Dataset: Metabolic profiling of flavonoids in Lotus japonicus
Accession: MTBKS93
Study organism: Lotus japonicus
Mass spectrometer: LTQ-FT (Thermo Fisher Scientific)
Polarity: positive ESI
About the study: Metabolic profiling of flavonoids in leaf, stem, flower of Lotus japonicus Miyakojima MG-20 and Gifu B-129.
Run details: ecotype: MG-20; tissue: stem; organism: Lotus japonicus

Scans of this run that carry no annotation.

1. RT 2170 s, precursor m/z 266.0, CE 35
249.1 100

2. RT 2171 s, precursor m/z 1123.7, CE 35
1107.8 5
1106.6 15
1105.7 23
1095.7 4
1067.7 21
1066.6 61
1065.6 100
1037.6 3
995.6 5
994.6 7

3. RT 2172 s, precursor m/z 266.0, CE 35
249.1 100

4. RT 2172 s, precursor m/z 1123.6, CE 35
1107.6 4
1106.6 16
1105.6 24
1095.6 4
1067.6 17
1066.6 62
1065.6 100
1037.6 4
995.6 4
994.6 7

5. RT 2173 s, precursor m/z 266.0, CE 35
249.1 100

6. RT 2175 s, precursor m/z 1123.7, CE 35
1107.8 6
1106.7 16
1105.6 22
1095.7 3
1067.6 20
1066.6 60
1065.6 100
1037.6 3
995.6 4
994.6 7

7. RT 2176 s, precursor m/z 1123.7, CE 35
1107.8 4
1106.7 16
1105.6 24
1095.7 3
1067.6 17
1066.6 57
1065.6 100
1037.7 5
995.7 4
994.7 7
863.5 3

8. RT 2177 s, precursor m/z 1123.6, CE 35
1107.7 6
1106.6 15
1105.6 24
1095.8 4
1067.6 16
1066.6 64
1065.6 100
1037.7 4
995.6 4
994.6 8

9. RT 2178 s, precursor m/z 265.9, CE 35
249.0 100

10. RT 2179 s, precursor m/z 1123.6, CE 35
1107.6 4
1106.7 16
1105.6 23
1095.7 3
1067.6 19
1066.6 61
1065.6 100
995.7 3
994.6 7

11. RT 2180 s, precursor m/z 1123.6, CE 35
1107.7 5
1106.6 16
1105.6 23
1095.5 4
1067.7 22
1066.6 66
1065.6 100
1038.6 3
1037.6 3
995.6 6
994.6 7

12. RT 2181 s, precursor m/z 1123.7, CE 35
1107.7 4
1106.7 15
1105.6 24
1095.6 4
1067.6 19
1066.6 64
1065.5 100
995.6 5
994.7 6

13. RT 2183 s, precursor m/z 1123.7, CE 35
1107.7 6
1106.7 16
1105.6 22
1095.6 4
1067.6 18
1066.6 67
1065.6 100
1038.7 3
1037.6 4
995.7 4
994.6 9

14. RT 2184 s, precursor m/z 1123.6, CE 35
1107.7 5
1106.7 15
1105.6 23
1067.6 18
1066.6 58
1065.6 100
1037.7 4
995.6 4
994.6 7

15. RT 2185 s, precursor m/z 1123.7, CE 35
1107.7 4
1106.7 14
1105.7 24
1096.6 3
1095.6 4
1067.7 20
1066.6 66
1065.6 100
1037.6 4
995.6 5
994.6 8

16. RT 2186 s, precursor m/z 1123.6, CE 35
1107.8 5
1106.7 14
1105.7 24
1095.6 3
1067.8 17
1066.6 59
1065.6 100
1037.6 4
995.6 5
994.6 7

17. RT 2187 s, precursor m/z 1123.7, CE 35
1107.7 5
1106.7 13
1105.7 27
1067.6 18
1066.7 61
1065.7 100
1037.6 4
995.7 4
994.6 7

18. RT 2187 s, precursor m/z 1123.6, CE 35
1107.7 7
1106.6 15
1105.7 24
1095.8 4
1067.6 21
1066.6 62
1065.6 100
1037.6 3
995.6 4
994.6 9

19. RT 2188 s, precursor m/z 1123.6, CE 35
1107.7 6
1106.6 17
1105.7 24
1067.7 19
1066.6 67
1065.6 100
1037.7 4
995.5 4
994.6 7
863.4 3

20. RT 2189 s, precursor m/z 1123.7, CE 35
1107.5 5
1106.6 14
1105.6 24
1067.7 19
1066.6 58
1065.6 100
1038.7 3
1037.6 3
995.7 5
994.6 8

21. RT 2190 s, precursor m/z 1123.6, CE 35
1107.6 6
1106.6 18
1105.7 27
1095.6 4
1067.7 23
1066.6 69
1065.6 100
1037.6 4
995.6 5
994.5 9

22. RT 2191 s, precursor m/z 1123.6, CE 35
1107.8 4
1106.6 14
1105.6 22
1095.6 4
1067.6 18
1066.6 58
1065.6 100
1037.6 4
994.6 8

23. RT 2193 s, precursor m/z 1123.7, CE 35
1107.7 4
1106.6 15
1105.6 24
1067.6 17
1066.6 53
1065.6 100
1037.6 5
995.6 5
994.6 6
863.5 3

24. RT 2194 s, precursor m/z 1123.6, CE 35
1107.7 7
1106.7 16
1105.6 28
1095.7 3
1067.7 19
1066.6 56
1065.6 100
995.6 4
994.5 8

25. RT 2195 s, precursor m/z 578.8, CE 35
433.0 100
287.1 7

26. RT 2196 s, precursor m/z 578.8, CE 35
433.0 100
287.1 8

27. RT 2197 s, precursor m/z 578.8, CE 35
433.0 100
287.1 8

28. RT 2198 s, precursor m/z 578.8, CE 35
433.0 100
287.1 8

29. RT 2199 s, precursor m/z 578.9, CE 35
433.0 100
287.1 7

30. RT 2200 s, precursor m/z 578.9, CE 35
433.0 100
287.2 7
